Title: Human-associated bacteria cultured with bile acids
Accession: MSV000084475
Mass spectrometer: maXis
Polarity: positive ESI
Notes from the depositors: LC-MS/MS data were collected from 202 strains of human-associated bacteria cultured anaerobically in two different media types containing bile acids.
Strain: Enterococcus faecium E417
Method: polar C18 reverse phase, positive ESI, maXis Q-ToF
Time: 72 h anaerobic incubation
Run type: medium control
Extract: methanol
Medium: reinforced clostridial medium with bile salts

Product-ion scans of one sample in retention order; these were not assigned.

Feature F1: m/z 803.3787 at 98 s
mz: [84.0841, 116.0671, 227.1008, 235.0961, 312.1937, 332.1398, 344.0968, 373.1705, 378.1194, 399.1248, 401.2661, 426.2383, 431.2284, 439.2491, 472.2426, 478.1940, 521.1179, 541.6804, 551.2778, 621.0864, 630.2036, 679.3942, 682.6293, 698.7442, 703.3586, 719.2859, 780.3989, 803.3743]
rel_int: [24, 13, 13, 12, 13, 27, 14, 17, 12, 18, 12, 20, 17, 12, 73, 16, 12, 15, 13, 12, 14, 15, 13, 14, 12, 14, 15, 100]

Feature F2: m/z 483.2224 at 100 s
mz: [84.0798, 86.0953, 110.0697, 129.1013, 131.1163, 148.0585, 155.1190, 157.0947, 185.0930, 187.1051, 187.1464, 211.1071, 225.1180, 229.1563, 235.0942, 245.1107, 282.1445, 317.1425, 332.1459, 364.1756, 367.1727, 379.2112, 425.1943, 444.1621, 446.1560, 453.2017, 458.2411, 464.1703]
rel_int: [12, 15, 12, 20, 45, 20, 10, 18, 15, 10, 18, 19, 19, 24, 11, 100, 10, 12, 21, 9, 10, 12, 24, 9, 15, 15, 11, 11]

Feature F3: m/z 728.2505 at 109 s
mz: [129.1018, 130.0477, 147.0746, 185.0587, 215.1467, 216.1364, 246.0695, 262.1058, 263.1073, 286.1504, 313.1483, 331.1544, 332.1682, 391.1456, 444.2448, 445.2440, 470.2060, 501.2666, 557.2421, 594.1330, 622.0421, 630.2792, 631.6788, 679.2561, 679.7640, 699.3228, 720.2364, 728.2499]
rel_int: [25, 40, 59, 13, 13, 45, 13, 34, 34, 21, 18, 12, 12, 14, 27, 13, 13, 13, 15, 13, 12, 24, 13, 100, 44, 27, 11, 17]

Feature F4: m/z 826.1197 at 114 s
mz: [146.0600, 188.0702, 189.0726, 205.0971, 206.0995, 622.0303, 623.0321, 624.0378]
rel_int: [3, 28, 4, 12, 3, 100, 15, 4]

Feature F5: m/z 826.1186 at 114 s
mz: [146.0594, 159.0922, 188.0709, 189.0745, 205.0963, 540.0052, 622.0294, 623.0331]
rel_int: [2, 2, 43, 8, 9, 3, 100, 16]

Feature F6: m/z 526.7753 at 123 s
mz: [110.0615, 116.0686, 127.0853, 184.1107, 186.1231, 203.1006, 205.0966, 223.1544, 251.1664, 308.1243, 317.1446, 318.6772, 322.1324, 341.2111, 342.2172, 361.1946, 367.3047, 381.1359, 383.6632, 419.1934, 425.0820, 425.1550, 425.7187, 460.2485, 484.2153, 489.2781, 502.2308, 502.7059]
rel_int: [15, 14, 22, 20, 21, 100, 22, 14, 14, 15, 32, 16, 25, 20, 16, 17, 15, 14, 17, 20, 15, 17, 16, 14, 25, 16, 14, 16]

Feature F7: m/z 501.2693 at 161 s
mz: [86.0961, 127.0859, 129.1023, 136.0753, 137.0789, 155.0807, 169.1328, 173.1295, 181.0963, 197.1287, 209.0909, 213.0871, 215.1391, 216.1433, 226.1192, 226.1550, 229.1543, 230.1137, 258.1073, 272.1587, 275.1036, 292.1296, 310.2082, 325.1889, 367.2313, 421.1760, 438.2767, 468.2423]
rel_int: [22, 33, 8, 81, 7, 40, 40, 7, 22, 34, 8, 11, 100, 14, 14, 8, 69, 40, 14, 26, 15, 39, 9, 7, 7, 19, 8, 13]

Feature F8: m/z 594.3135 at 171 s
mz: [84.0431, 86.0967, 101.0701, 116.0695, 120.0787, 155.0830, 181.0985, 195.1133, 211.1437, 212.1006, 216.1196, 217.1346, 229.1515, 245.1135, 246.1151, 247.1219, 279.1689, 307.1649, 315.1942, 317.1440, 342.1776, 343.1875, 427.2668, 455.2629, 555.3285, 583.3248, 584.3270, 585.3235]
rel_int: [5, 17, 4, 5, 10, 5, 6, 4, 3, 3, 4, 6, 6, 100, 17, 5, 3, 10, 3, 10, 23, 7, 3, 18, 6, 26, 7, 5]

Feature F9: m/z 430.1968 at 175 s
mz: [84.0458, 86.0957, 102.0537, 155.0829, 166.0873, 213.0888, 214.1367, 215.1351, 278.1504, 287.1590, 293.0632, 296.1667, 310.1580, 310.6613, 316.1427, 326.2028, 330.1383, 331.1429, 353.1158, 357.6618, 371.6565, 380.6630, 381.1639, 381.6614, 407.1926, 407.6930, 428.2480, 430.1968]
rel_int: [5, 10, 6, 4, 5, 4, 4, 4, 4, 4, 5, 4, 16, 12, 11, 4, 5, 5, 4, 5, 7, 100, 49, 10, 7, 4, 5, 44]

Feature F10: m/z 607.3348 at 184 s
mz: [86.0955, 133.0600, 136.0748, 155.0809, 183.1476, 185.1633, 213.0871, 213.1589, 217.1352, 230.1133, 231.1147, 240.1659, 245.1266, 252.1372, 269.1642, 337.2234, 338.2292, 365.2170, 366.2194, 377.2220, 399.2008, 408.1899, 478.3038, 562.2735, 577.3719, 581.3411, 594.3209, 595.3259]
rel_int: [13, 5, 12, 14, 6, 12, 14, 23, 6, 100, 9, 5, 10, 13, 5, 30, 6, 21, 4, 4, 5, 4, 4, 6, 4, 4, 6, 4]

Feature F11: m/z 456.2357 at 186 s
mz: [84.0789, 86.0961, 106.0470, 120.0801, 136.0751, 137.0792, 217.1317, 229.1532, 235.1441, 236.1381, 238.1261, 245.1247, 247.1425, 249.0764, 263.1425, 293.0718, 318.1355, 325.1675, 328.1035, 352.1322, 383.2273, 403.1886, 405.2067, 406.2203, 406.7058, 422.1964, 439.1963, 456.2417]
rel_int: [3, 5, 3, 18, 100, 6, 11, 9, 32, 5, 4, 7, 3, 4, 3, 4, 3, 7, 4, 3, 7, 4, 3, 5, 8, 6, 5, 3]

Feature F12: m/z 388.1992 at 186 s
mz: [84.0444, 102.0560, 120.0854, 149.0578, 159.0857, 171.1481, 197.1260, 256.1238, 282.0858, 297.1393, 300.0871, 305.1577, 318.1082, 320.1423, 337.1525, 345.6618, 358.1432, 359.1817, 359.6652, 360.6663, 361.6620, 368.6719, 369.1681, 375.6639, 384.6632]
rel_int: [19, 27, 25, 13, 17, 100, 16, 14, 14, 58, 24, 20, 19, 27, 19, 15, 17, 38, 18, 28, 28, 94, 20, 17, 19]

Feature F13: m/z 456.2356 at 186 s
mz: [86.0952, 120.0806, 136.0748, 137.0786, 147.0812, 155.0828, 157.0940, 199.0666, 218.1371, 219.1411, 229.1579, 235.1432, 236.1493, 255.1658, 286.1732, 296.1520, 316.1596, 319.1865, 325.6671, 342.2023, 375.6956, 383.2329, 391.7069, 393.1954, 405.2134, 407.6793, 424.6681, 439.1890]
rel_int: [5, 5, 100, 9, 3, 5, 3, 3, 4, 5, 10, 37, 9, 3, 5, 4, 5, 4, 3, 3, 4, 3, 3, 10, 16, 3, 3, 7]

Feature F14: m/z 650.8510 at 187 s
mz: [136.0735, 147.0744, 155.0764, 169.1323, 173.1304, 201.1248, 212.1073, 213.0891, 229.1527, 230.1130, 231.1169, 244.1294, 245.1304, 252.1316, 255.1666, 298.1810, 300.1907, 337.2223, 365.2167, 366.2155, 408.1880, 409.1920, 560.3021, 581.3491, 590.7722, 594.3250, 595.3244, 609.3404]
rel_int: [5, 6, 8, 5, 9, 40, 5, 11, 5, 100, 17, 7, 6, 5, 5, 6, 20, 18, 18, 8, 5, 5, 5, 7, 6, 32, 7, 15]

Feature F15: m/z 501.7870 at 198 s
mz: [85.0842, 86.0960, 87.1003, 127.0827, 136.0745, 155.0824, 185.1635, 213.1601, 214.1624, 217.1256, 222.9035, 229.1545, 230.1617, 233.1250, 245.1255, 261.1212, 268.1637, 286.1738, 302.1475, 358.2141, 383.2283, 388.1882, 399.2047, 400.1993, 408.1873, 415.1988, 473.2787, 485.2697]
rel_int: [6, 33, 7, 15, 37, 13, 50, 34, 7, 13, 6, 100, 12, 10, 24, 13, 22, 23, 15, 11, 56, 7, 19, 10, 6, 6, 7, 10]

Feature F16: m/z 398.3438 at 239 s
mz: [129.1014, 136.9176, 142.0762, 206.9260, 209.0999, 230.9834, 242.0923, 252.9241, 262.9561, 269.0940, 286.1469, 287.1236, 294.9094, 297.8776, 298.1119, 300.1419, 300.8562, 300.9184, 307.1517, 311.1721, 313.1268, 332.9044, 370.8808, 396.7094, 398.3405]
rel_int: [8, 12, 7, 10, 5, 13, 5, 7, 7, 10, 13, 8, 9, 9, 10, 6, 7, 7, 7, 11, 6, 7, 9, 9, 100]

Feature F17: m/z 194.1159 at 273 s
mz: [98.0614, 98.0979, 107.0473, 133.0749, 135.0433, 135.0931, 137.0806, 149.1086, 165.0378, 194.1176]
rel_int: [10, 7, 56, 6, 100, 6, 10, 7, 4, 8]

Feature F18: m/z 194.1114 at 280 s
mz: [84.0780, 84.9570, 98.9369, 103.9576, 105.0444, 105.0664, 107.0488, 116.0002, 127.0006, 130.9007, 130.9748, 135.0442, 136.0434, 143.9223, 147.0503, 154.9396, 156.9884, 186.0100, 186.0431]
rel_int: [4, 4, 4, 4, 5, 5, 48, 5, 4, 4, 3, 100, 10, 6, 3, 3, 4, 5, 4]

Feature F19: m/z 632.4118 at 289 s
mz: [245.1537, 337.2496, 355.2628, 356.2654, 357.2736, 373.2734, 374.2767, 419.2575, 431.2752, 432.2780, 437.2719, 447.2437, 448.2485, 465.2520, 466.2552, 467.2517, 483.2616]
rel_int: [4, 2, 100, 29, 4, 17, 8, 2, 16, 3, 2, 15, 4, 24, 7, 2, 5]

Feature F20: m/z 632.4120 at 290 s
mz: [159.1159, 213.1653, 255.2106, 337.2458, 355.2626, 356.2687, 357.2700, 373.2738, 374.2778, 410.2657, 410.7621, 428.2679, 431.2747, 432.2839, 437.2652, 447.2416, 448.2492, 449.2878, 465.2523, 466.2551, 483.2653, 484.2634]
rel_int: [2, 2, 2, 4, 100, 30, 4, 24, 7, 2, 3, 3, 14, 5, 2, 13, 3, 2, 27, 6, 4, 3]

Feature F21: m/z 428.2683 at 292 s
mz: [145.0979, 147.1180, 161.1323, 185.1362, 199.1503, 213.1636, 227.1796, 245.1545, 247.1681, 319.2419, 337.2541, 355.2622, 356.2666, 357.2705, 373.2711, 377.2441, 411.2237, 412.2254]
rel_int: [3, 3, 2, 2, 4, 3, 2, 4, 2, 3, 5, 100, 31, 5, 5, 2, 5, 3]

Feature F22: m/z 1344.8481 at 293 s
mz: [431.2772, 432.2794, 433.2828, 449.2837, 839.5654, 840.5675, 841.5685, 842.5775]
rel_int: [46, 11, 2, 3, 100, 51, 14, 3]

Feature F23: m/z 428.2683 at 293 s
mz: [145.1011, 147.1172, 199.1495, 209.1334, 213.1633, 227.1798, 245.1537, 254.2015, 319.2438, 337.2541, 355.2635, 356.2659, 357.2700, 373.2713, 374.2767, 393.2130, 411.2216]
rel_int: [3, 3, 4, 2, 4, 3, 7, 3, 3, 3, 100, 26, 3, 5, 2, 3, 3]

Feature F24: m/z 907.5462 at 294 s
mz: [124.1124, 186.0875, 283.1107, 355.2668, 431.2790, 432.2825, 438.7360, 447.2584, 453.2589, 454.2576, 466.2101, 471.2776, 497.1809, 499.3448, 558.6838, 615.3527, 615.8668, 633.3793, 633.8903, 642.3813, 651.3892, 651.8806, 673.3738, 855.5350, 856.5386, 861.5474, 862.5580, 863.5428]
rel_int: [8, 9, 7, 22, 21, 8, 8, 7, 100, 13, 7, 11, 8, 8, 8, 8, 10, 7, 8, 16, 14, 17, 7, 9, 10, 63, 32, 14]

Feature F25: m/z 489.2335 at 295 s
mz: [80.9473, 107.0844, 143.0846, 159.1088, 185.1300, 213.2233, 217.1523, 227.1760, 288.8886, 294.1194, 377.7034, 393.2020, 411.2279, 429.2116, 429.2407, 431.2739, 432.2835, 433.2433, 434.2476, 435.2468, 447.2372, 448.2439, 451.0370, 453.2596, 454.2658, 455.2594, 465.2505, 483.2639]
rel_int: [17, 5, 6, 6, 8, 6, 6, 6, 7, 7, 7, 8, 15, 7, 7, 45, 16, 18, 6, 8, 48, 12, 5, 53, 17, 7, 100, 30]

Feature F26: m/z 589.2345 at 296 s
mz: [119.0035, 127.0833, 155.0830, 184.0228, 188.9122, 223.1015, 267.9459, 340.9882, 346.1482, 354.8988, 365.0941, 369.0767, 428.2338, 431.2786, 433.2940, 447.2408, 453.2616, 454.2601, 466.2116, 466.2542, 485.2348, 487.2021, 494.2986, 521.2547, 527.7081, 531.2294, 545.1972, 574.0124]
rel_int: [10, 11, 10, 11, 11, 13, 14, 10, 14, 10, 11, 10, 10, 12, 15, 24, 100, 14, 10, 10, 18, 10, 11, 11, 11, 18, 14, 14]

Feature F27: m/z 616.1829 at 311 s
mz: [83.0217, 86.0986, 90.9751, 95.0835, 208.1072, 247.9406, 256.9138, 277.1779, 352.8958, 373.9543, 374.8535, 390.8606, 393.9770, 400.8442, 424.8408, 455.9901, 457.9787, 459.8513, 503.0070, 520.8845, 532.9003, 536.3295, 538.0055, 540.0075, 557.1715, 558.1751, 608.5425, 616.1856]
rel_int: [40, 47, 30, 39, 46, 52, 43, 51, 30, 30, 33, 35, 41, 33, 37, 53, 29, 40, 31, 31, 42, 43, 38, 100, 53, 72, 46, 50]

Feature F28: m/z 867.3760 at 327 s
mz: [90.9766, 120.0807, 129.1051, 133.0613, 143.0807, 181.0188, 224.0813, 226.9494, 227.1279, 238.8538, 260.1219, 261.1075, 268.8151, 280.0896, 362.9219, 370.8575, 437.1971, 453.1704, 454.1691, 455.1508, 455.1778, 456.1721, 460.1944, 524.8636, 672.3479, 688.0105, 774.6221, 810.7147]
rel_int: [4, 4, 4, 4, 4, 4, 5, 4, 4, 4, 5, 5, 4, 4, 5, 4, 4, 100, 41, 5, 12, 8, 4, 5, 5, 4, 4, 5]

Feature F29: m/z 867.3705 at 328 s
mz: [83.9122, 90.9772, 184.8846, 199.1009, 226.9470, 227.1044, 254.1168, 257.1264, 268.9623, 294.9313, 310.8594, 405.2204, 412.8791, 420.1964, 434.8941, 437.1860, 453.1679, 454.1708, 455.1741, 465.0394, 522.8190, 526.8389, 538.8725, 616.1238, 630.0605, 699.3761, 816.0514, 836.7952]
rel_int: [7, 13, 5, 4, 7, 4, 5, 4, 7, 5, 4, 5, 5, 6, 7, 9, 100, 30, 5, 5, 4, 4, 4, 4, 6, 4, 5, 5]

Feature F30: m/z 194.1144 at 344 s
mz: [95.0459, 107.0499, 108.0502, 124.0385, 133.0679, 135.0006, 135.0202, 135.0432, 140.9533, 149.0462]
rel_int: [5, 52, 6, 7, 8, 4, 5, 100, 8, 8]

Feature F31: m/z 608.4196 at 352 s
mz: [161.1304, 195.1354, 215.1792, 261.1821, 275.1984, 321.2578, 339.2697, 357.2795, 358.2836, 394.2580, 394.7584, 421.2801, 431.2457, 432.2521, 449.2563, 450.2584, 451.2620, 467.2663, 468.2745]
rel_int: [3, 3, 4, 2, 3, 5, 3, 100, 26, 4, 2, 4, 15, 4, 21, 6, 2, 15, 4]

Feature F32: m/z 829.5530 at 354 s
mz: [415.2809, 437.1932, 437.2636, 438.1964, 438.2658, 439.1907, 439.2703, 478.2914, 757.5200, 829.5547]
rel_int: [8, 23, 100, 9, 25, 3, 3, 2, 3, 4]

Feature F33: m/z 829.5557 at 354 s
mz: [415.2806, 416.2775, 433.2926, 437.1932, 437.2625, 438.1974, 438.2669, 439.2728, 456.2791, 758.5086, 826.5542, 829.5552]
rel_int: [15, 3, 5, 25, 100, 7, 22, 4, 3, 2, 2, 9]

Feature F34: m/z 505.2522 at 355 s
mz: [187.1450, 213.1605, 223.0949, 226.1516, 247.1661, 257.1865, 283.1075, 291.1738, 315.0244, 333.1833, 357.2866, 364.1735, 413.2450, 415.2790, 415.7216, 417.2862, 422.2400, 431.2429, 432.2525, 434.2987, 437.2635, 438.2645, 449.1855, 449.2664, 456.2314, 457.2067, 468.2781, 503.2980]
rel_int: [6, 9, 7, 5, 7, 6, 6, 9, 9, 7, 9, 8, 14, 7, 7, 11, 9, 7, 6, 6, 100, 19, 7, 25, 13, 7, 8, 9]

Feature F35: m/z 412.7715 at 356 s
mz: [81.0690, 105.0703, 107.0850, 119.0819, 143.0876, 145.1012, 163.1400, 167.1077, 175.1479, 187.1478, 190.9923, 191.1409, 193.1214, 201.1652, 215.1811, 235.1656, 243.2152, 247.1707, 257.1802, 257.2275, 275.1991, 321.2607, 357.2793, 358.2847, 359.2848, 387.1355, 395.2253, 397.2806]
rel_int: [4, 7, 3, 3, 4, 4, 3, 4, 5, 7, 3, 3, 3, 3, 12, 3, 3, 6, 3, 3, 6, 4, 100, 23, 4, 3, 10, 4]

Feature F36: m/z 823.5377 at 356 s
mz: [310.1311, 405.6797, 411.1875, 413.2411, 415.2787, 417.2970, 431.2504, 432.2155, 432.2461, 437.1873, 437.2658, 439.2521, 449.2516, 450.2588, 467.2677, 541.7220, 547.2115, 582.3599, 600.8781, 610.3844, 618.4069, 626.4777, 627.3980, 627.9012, 636.3895, 697.9016, 798.6091, 823.5364]
rel_int: [4, 4, 6, 6, 24, 6, 41, 5, 9, 25, 100, 6, 53, 6, 36, 7, 7, 5, 7, 8, 5, 5, 8, 10, 4, 4, 5, 79]

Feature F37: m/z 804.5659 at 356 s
mz: [357.2777, 415.2818, 416.2849, 433.2920, 434.2955, 608.4172]
rel_int: [3, 100, 20, 18, 4, 3]

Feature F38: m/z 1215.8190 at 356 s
mz: [431.2710, 437.2656, 438.2733, 823.5400, 824.5444, 825.5474, 826.5536, 827.5360, 829.5576, 830.5655]
rel_int: [3, 19, 2, 100, 49, 14, 2, 2, 37, 8]

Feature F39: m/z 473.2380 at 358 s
mz: [184.0702, 268.1346, 286.9836, 291.1331, 395.2065, 396.2276, 411.2279, 412.1922, 413.2372, 413.7122, 414.4784, 415.2784, 416.2863, 419.0420, 422.2418, 431.2533, 432.2473, 433.2479, 433.2997, 433.3588, 434.2974, 437.2627, 438.2696, 449.2494, 450.2729, 457.0224, 467.2795]
rel_int: [11, 6, 8, 9, 11, 22, 9, 8, 32, 10, 11, 100, 26, 6, 12, 62, 15, 9, 51, 11, 6, 36, 13, 12, 9, 9, 39]

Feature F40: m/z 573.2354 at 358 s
mz: [123.0283, 178.1267, 185.0812, 197.0656, 266.1727, 333.1712, 354.1641, 355.1388, 358.2843, 365.2494, 395.1783, 395.2268, 405.1796, 413.2394, 415.2807, 432.2526, 434.2781, 437.2658, 438.2673, 449.2640, 450.2672, 467.2631, 481.2063, 492.2767, 505.2556, 507.2169, 508.2240, 530.2017]
rel_int: [6, 11, 7, 9, 11, 6, 7, 8, 15, 7, 7, 5, 8, 11, 12, 8, 7, 100, 59, 11, 9, 6, 5, 7, 14, 9, 6, 7]

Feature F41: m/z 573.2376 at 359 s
mz: [97.0633, 140.0680, 182.0746, 227.9541, 313.1255, 332.1638, 357.2715, 415.2863, 416.2701, 431.2471, 435.2454, 437.2059, 437.2659, 437.3356, 438.2759, 449.2613, 450.2312, 467.2678, 495.2633, 496.2558, 503.2308, 505.2443, 506.2310, 511.7183, 512.2182, 531.1636, 542.2295, 549.1789]
rel_int: [3, 3, 4, 4, 5, 5, 6, 6, 4, 11, 3, 4, 100, 4, 11, 11, 3, 3, 6, 6, 4, 10, 3, 4, 3, 3, 3, 4]

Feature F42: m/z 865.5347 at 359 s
mz: [80.9473, 211.1129, 259.0596, 307.3042, 329.9709, 387.2007, 392.8721, 415.2863, 437.2574, 438.2642, 455.2869, 458.2542, 468.2641, 473.2367, 474.2413, 475.2034, 475.2371, 476.2646, 505.2632, 527.2573, 621.2963, 625.1912, 657.3813, 699.1897, 713.4974, 747.3415, 817.4869, 841.2526]
rel_int: [42, 10, 6, 8, 13, 6, 7, 15, 32, 8, 10, 9, 11, 100, 17, 15, 19, 9, 6, 6, 6, 7, 8, 7, 8, 7, 6, 6]

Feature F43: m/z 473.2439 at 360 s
mz: [80.9515, 82.9444, 89.0576, 95.0830, 140.0641, 161.1301, 200.9527, 395.1813, 395.2238, 412.9822, 413.2354, 414.2466, 415.2783, 416.2880, 417.2784, 419.2737, 431.2501, 432.2476, 434.2871, 437.2592, 438.2745, 449.2574, 450.2571, 451.2687, 467.2841, 470.2048]
rel_int: [16, 23, 12, 13, 32, 11, 7, 6, 8, 7, 62, 26, 59, 14, 5, 13, 100, 7, 9, 40, 10, 42, 14, 6, 9, 5]

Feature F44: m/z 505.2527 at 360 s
mz: [136.9170, 168.9294, 252.8908, 263.1983, 269.1595, 330.8817, 363.1809, 381.0700, 388.8826, 391.1765, 397.2625, 415.2775, 415.3978, 419.2469, 431.2543, 434.2767, 435.2473, 437.2654, 438.1949, 438.2714, 440.2501, 440.8380, 449.2507, 453.1991, 458.2805, 467.2776, 493.0049, 503.3559]
rel_int: [12, 7, 9, 8, 7, 8, 9, 5, 5, 4, 16, 9, 7, 6, 10, 5, 6, 100, 8, 25, 7, 5, 6, 11, 11, 5, 9, 9]

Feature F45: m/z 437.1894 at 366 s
mz: [117.0692, 128.9499, 158.9608, 158.9858, 162.0192, 166.9431, 167.1017, 172.0097, 176.9741, 178.9895, 181.0145, 204.0998, 216.9473, 226.9518, 232.9117, 241.0952, 254.8942, 278.1253, 314.0330, 314.9741, 333.0776, 343.0178, 397.7826, 419.2517, 435.2140, 437.1956]
rel_int: [7, 7, 16, 4, 13, 7, 6, 6, 8, 9, 5, 8, 5, 5, 5, 6, 4, 7, 4, 6, 4, 8, 7, 7, 6, 100]

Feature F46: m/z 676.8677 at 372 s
mz: [104.0697, 128.9546, 129.1360, 135.0058, 136.9152, 163.0293, 200.9522, 216.9238, 226.9558, 235.0868, 236.9241, 237.1025, 249.0565, 258.9128, 270.8638, 275.1533, 315.9344, 326.9133, 336.1284, 389.8890, 403.2458, 453.5562, 567.1859, 578.8163, 608.8208, 618.9880, 633.0693, 675.3443]
rel_int: [9, 16, 10, 15, 10, 12, 100, 10, 11, 13, 21, 9, 9, 12, 10, 10, 10, 11, 10, 12, 10, 9, 12, 10, 11, 10, 10, 11]

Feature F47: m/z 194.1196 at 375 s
mz: [96.0833, 106.0739, 107.0485, 133.1020, 135.0445, 136.0505, 139.1129, 148.0847, 150.0645]
rel_int: [8, 8, 70, 11, 100, 5, 8, 11, 11]

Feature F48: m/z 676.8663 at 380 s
mz: [86.1006, 90.9743, 126.0890, 128.9541, 135.0793, 184.8862, 200.9216, 200.9515, 226.8982, 226.9516, 238.9263, 269.9735, 321.0009, 335.2630, 336.9309, 340.1053, 356.8917, 368.8734, 389.2659, 398.3235, 426.8278, 437.1875, 438.2015, 472.9232, 497.1172, 614.9930]
rel_int: [7, 6, 7, 13, 7, 5, 7, 100, 7, 9, 6, 6, 5, 5, 29, 9, 6, 6, 8, 10, 4, 17, 6, 7, 4, 7]

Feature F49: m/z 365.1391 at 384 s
mz: [90.9762, 135.1196, 158.9629, 168.0034, 226.9521, 328.2303, 363.1749]
rel_int: [100, 6, 29, 11, 17, 9, 8]

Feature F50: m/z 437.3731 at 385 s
mz: [81.0710, 83.0864, 90.9753, 93.0676, 123.0804, 136.1118, 140.1101, 149.0945, 162.0974, 174.9751, 184.8917, 204.1076, 210.1877, 215.1731, 252.8697, 255.0541, 266.8785, 289.2160, 302.2047, 303.1842, 310.1278, 358.3154, 384.3217, 385.3093, 401.3112, 402.3400, 403.3472, 419.3530]
rel_int: [62, 63, 44, 51, 41, 41, 50, 44, 50, 39, 84, 40, 29, 43, 26, 35, 37, 39, 61, 33, 59, 43, 39, 100, 32, 30, 37, 30]

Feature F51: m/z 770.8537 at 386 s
mz: [80.9478, 90.9754, 128.9523, 158.9599, 184.8859, 200.9499, 206.9209, 216.9335, 226.9505, 266.1598, 280.9153, 292.9376, 347.1677, 357.2766, 359.2212, 359.3052, 363.0101, 368.8914, 378.9133, 430.9091, 437.1924, 438.1905, 439.1978, 455.2102, 539.0809, 697.0455, 697.0869, 697.3822]
rel_int: [9, 13, 10, 10, 10, 14, 13, 9, 53, 6, 8, 7, 10, 8, 7, 8, 7, 11, 9, 8, 100, 28, 6, 9, 7, 8, 9, 11]
